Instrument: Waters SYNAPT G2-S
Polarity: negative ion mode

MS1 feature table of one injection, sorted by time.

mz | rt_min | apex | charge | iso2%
730.814 | 11.91 | 2.8e2 | - | -
638.805 | 11.91 | 1.9e2 | - | -
263.103 | 11.91 | 1.8e2 | - | -
179.055 | 11.99 | 2.3e2 | - | -
485.881 | 11.99 | 2.2e2 | - | -
278.971 | 12.05 | 2.7e2 | - | -
826.801 | 12.05 | 2.5e2 | - | -
689.830 | 12.05 | 2.0e2 | - | -
258.915 | 12.05 | 1.5e2 | - | -
754.727 | 12.05 | 1.4e2 | - | -
432.848 | 12.12 | 3.9e2 | - | -
333.923 | 12.12 | 3.1e2 | - | -
325.187 | 12.12 | 3.1e2 | - | -
570.825 | 12.12 | 3.0e2 | - | -
239.067 | 12.12 | 2.9e2 | - | -
794.717 | 12.12 | 2.4e2 | - | -
586.806 | 12.12 | 2.1e2 | - | -
100.926 | 12.12 | 1.9e2 | - | -
736.735 | 12.12 | 1.6e2 | - | -
654.793 | 12.18 | 4.2e2 | - | -
402.906 | 12.18 | 4.2e2 | - | -
684.745 | 12.18 | 3.3e2 | - | -
265.938 | 12.18 | 3.1e2 | - | -
338.866 | 12.18 | 2.9e2 | - | -
502.839 | 12.18 | 2.8e2 | - | -
553.856 | 12.18 | 2.2e2 | - | -
705.805 | 12.18 | 2.0e2 | - | -
341.003 | 12.18 | 1.8e2 | - | -
600.773 | 12.26 | 3.9e2 | - | -
128.035 | 12.26 | 3.0e2 | - | -
752.723 | 12.26 | 2.3e2 | - | -
381.230 | 12.32 | 7.4e2 | - | -
712.750 | 12.32 | 2.9e2 | - | -
333.937 | 12.32 | 2.4e2 | - | -
758.818 | 12.32 | 2.1e2 | - | -
637.814 | 12.32 | 1.9e2 | - | -
562.805 | 12.37 | 1.5e2 | - | -
280.899 | 12.45 | 4.4e2 | - | -
469.896 | 12.45 | 4.0e2 | - | -
832.750 | 12.45 | 2.7e2 | - | -
